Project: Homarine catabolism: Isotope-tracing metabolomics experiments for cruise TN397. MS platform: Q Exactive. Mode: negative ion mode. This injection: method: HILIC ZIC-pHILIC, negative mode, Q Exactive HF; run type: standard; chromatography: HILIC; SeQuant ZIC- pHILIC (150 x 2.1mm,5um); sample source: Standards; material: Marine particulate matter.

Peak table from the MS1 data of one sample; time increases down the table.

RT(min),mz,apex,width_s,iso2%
9.85,356.1205,2.7e5,14,-
9.85,308.9956,1.7e5,9,-
9.85,213.0737,6.8e4,5,-
9.85,175.0094,5.6e4,5,-
9.86,61.0269,9.3e4,27,-
9.91,122.0350,3.1e5,13,-
9.91,149.0461,1.5e5,5,-
9.91,173.0827,1.3e5,21,-
9.91,184.0623,8.4e4,36,-
9.91,164.0823,7.0e4,28,-
9.91,150.0301,7.0e4,11,-
9.91,73.0158,6.7e4,65,-
9.91,84.0273,6.2e4,28,-
9.91,137.0460,5.1e4,10,-
9.91,61.0430,5.0e4,7,-
9.91,142.0401,4.8e4,8,-
9.91,228.0892,3.8e4,16,-
9.93,131.0355,3.1e5,28,-
9.93,163.0619,3.0e5,24,-
9.93,94.0400,6.7e4,22,-
9.93,112.0394,6.6e4,5,-
9.93,201.0779,5.2e4,23,-
9.93,174.0779,4.6e4,17,-
9.94,80.0107,4.9e4,27,-
9.94,208.9342,4.5e4,5,-
9.94,93.0196,4.2e4,6,-
9.94,228.0701,4.0e4,18,-
9.96,99.0553,3.8e4,4,-
9.97,61.0360,8.6e4,12,-
9.97,239.1065,4.9e4,32,-
9.97,227.0580,3.8e4,7,-
9.99,61.0098,5.0e4,9,-
10.00,139.0505,8.0e4,19,-
10.02,82.0287,4.2e5,20,-
10.02,72.9919,8.1e4,31,-
10.02,140.0457,7.5e4,23,-
10.02,148.0621,5.7e4,27,-
10.02,79.0290,5.5e4,15,-
10.02,193.0728,4.7e4,14,-
10.02,188.0935,4.0e4,25,-
10.02,242.1042,3.9e4,9,-
10.02,227.1155,3.8e4,5,-
10.03,66.0085,3.0e5,10,-
10.03,76.9869,2.3e5,11,-
10.03,104.0244,7.2e4,13,-
10.03,181.0465,7.1e4,11,-
10.03,84.0273,5.8e4,6,-
10.05,138.0300,6.9e4,15,-
10.05,191.0934,5.1e4,13,-
10.06,129.0297,7.0e4,51,-
10.06,185.0828,6.0e4,34,-
10.08,61.0033,8.5e4,26,-
10.08,120.0194,6.3e4,27,-
10.08,158.0465,6.2e4,14,-
10.08,191.0570,4.8e4,7,-
10.08,203.0934,4.6e4,6,-
10.08,460.2052,4.2e4,5,-
10.09,345.0978,3.0e5,10,-
10.09,125.0045,6.4e4,12,-
10.09,83.0127,4.9e4,7,-
10.09,168.0772,4.8e4,13,-
10.11,112.0142,5.5e4,33,-
10.11,119.0341,5.1e4,9,-
10.11,258.0567,4.6e4,14,-
10.12,94.0036,7.5e4,15,-
10.12,163.9867,6.7e4,13,-
10.12,93.0447,5.0e4,11,-
10.12,169.0514,4.3e4,8,-
10.12,192.0876,4.1e4,8,-
10.14,61.0166,4.8e5,6,-
10.14,61.0360,1.2e5,10,-
10.14,381.1522,8.1e4,9,-
10.14,173.0462,7.8e4,13,-
10.14,335.0959,4.8e4,16,-
10.14,235.1213,4.8e4,11,-
10.15,79.9562,2.4e5,14,-
10.15,125.0058,9.5e4,9,-
10.15,61.0270,8.4e4,18,-
10.15,152.9705,5.6e4,13,-
10.15,239.1402,5.3e4,8,-
10.15,240.1122,4.6e4,9,-
10.15,174.0667,4.5e4,24,-
10.15,271.0048,4.0e4,8,-
10.20,116.0707,4.6e5,8,-
10.20,262.0936,3.5e5,22,-
10.20,584.2319,4.1e4,6,-
10.21,548.1777,4.5e5,13,-
10.21,182.0430,6.2e4,8,-
10.21,137.0461,5.5e4,8,-
10.23,84.0273,5.1e4,7,-
10.24,297.9731,1.6e5,8,-
10.24,423.1628,1.2e5,18,-
10.24,322.1149,1.2e5,13,-
10.24,200.0413,7.3e4,7,-
10.26,304.1043,1.3e5,18,-
10.26,61.0099,6.4e4,7,-
10.29,129.0548,5.4e4,51,-
10.29,232.9248,4.8e4,6,-
10.30,76.9869,2.1e5,4,-
10.30,61.0269,9.1e4,12,-
10.30,61.0363,5.1e4,12,-
10.30,239.1069,4.0e4,12,-
10.32,139.0505,6.3e4,34,-
10.32,158.0717,5.1e4,33,-
10.35,378.1082,5.7e4,13,-
10.36,129.0035,6.0e4,12,-
10.36,94.0400,5.0e4,21,-
10.36,157.0115,4.9e4,28,-
10.39,169.0513,4.3e4,14,-
10.41,61.0166,5.0e5,7,-
10.41,171.5159,8.1e4,14,-
10.42,61.0175,4.8e5,5,-
10.42,316.0890,1.7e5,12,-
10.42,289.0701,1.4e5,8,-
10.42,275.0628,7.8e4,11,-
10.42,291.0671,6.5e4,9,-
10.44,104.0244,6.2e4,9,-
10.45,166.0617,5.6e4,12,-
10.45,142.0402,4.0e4,15,-
10.47,61.0358,1.2e5,27,-
10.47,107.0371,5.6e4,19,-
10.47,151.0506,4.8e4,9,-
10.47,193.0728,4.4e4,10,-
10.47,132.0194,4.1e4,16,-
10.48,275.0754,5.4e4,10,-
10.53,310.9028,4.7e4,18,-
10.53,91.0389,4.1e4,14,-
10.55,80.0107,5.8e4,36,-
10.56,140.9646,6.4e4,28,-
10.56,183.0672,6.4e4,20,-
10.58,189.0778,1.3e5,21,-
10.58,165.0776,7.4e4,12,-
10.58,107.0371,6.6e4,11,-
10.58,164.0823,5.7e4,20,-
10.58,212.9379,5.5e4,9,-
10.58,134.0463,4.8e4,15,-
10.58,156.0561,4.4e4,22,-
10.58,134.9810,4.4e4,18,-
10.59,210.0784,4.9e4,6,-
10.59,191.0934,4.6e4,21,-
10.59,140.0708,4.4e4,26,-
10.59,248.7668,3.9e4,10,-
10.61,61.0174,5.1e5,12,-
10.61,98.0349,8.6e4,6,-
10.61,164.0459,6.8e4,16,-
10.61,158.0466,6.7e4,5,-
10.61,85.0396,5.8e4,25,-
10.61,185.0828,5.7e4,23,-
10.61,201.0780,5.0e4,26,-
10.61,117.0448,4.5e4,16,-
10.61,94.9307,4.3e4,9,-
10.61,225.0894,4.2e4,17,-
10.64,154.9467,4.6e5,77,-
10.64,96.9764,4.3e5,190,-
10.64,173.9570,1.7e5,22,-
10.64,112.9983,1.4e5,73,-
10.64,235.9537,7.8e4,20,-
10.64,214.0803,6.9e4,42,-
10.64,157.0114,6.2e4,5,-
10.64,68.0243,6.2e4,15,-
10.65,90.9703,4.8e5,27,-
10.65,208.9344,7.5e4,23,-
10.65,155.9463,5.3e4,25,-
10.65,93.0194,4.4e4,16,-
10.65,115.0139,3.8e4,10,-
10.67,88.0393,2.2e5,9,-
10.67,174.9542,1.2e5,16,-
10.67,129.0549,7.4e4,7,-
10.67,156.9433,4.6e4,21,-
10.67,78.9178,4.5e4,22,-
10.67,239.1401,4.3e4,12,-
10.68,210.0594,1.0e5,29,-
10.68,211.9123,4.4e4,8,-
10.70,149.0270,3.7e5,9,-
10.70,77.0056,1.1e5,9,-
10.70,213.0737,7.6e4,20,-
10.70,133.9843,4.5e4,17,-
10.70,140.4599,4.3e4,8,-
10.71,96.9687,3.0e5,119,-
10.74,61.0366,6.3e4,16,-
10.74,174.0779,5.4e4,7,-
10.76,140.9578,3.0e5,11,-
10.76,214.0806,7.7e4,42,-
10.76,210.0785,4.7e4,5,-
10.76,158.0715,4.3e4,4,-
10.76,185.0827,3.9e4,4,-
10.77,79.9562,4.0e5,11,-
10.77,81.9520,4.3e4,5,-
10.77,174.0667,4.2e4,7,-
10.79,171.9323,5.0e5,11,-
10.79,280.9292,3.5e5,10,-
10.79,138.9521,3.4e5,11,-
10.79,61.9982,1.7e5,234,-
10.79,96.9838,1.2e5,65,-
10.79,223.0280,8.9e4,8,-
10.79,173.9282,7.1e4,14,-
10.79,282.9250,6.9e4,8,-
10.79,203.0532,6.1e4,10,-
10.79,106.9798,5.4e4,6,-
10.80,217.0483,3.3e5,10,-
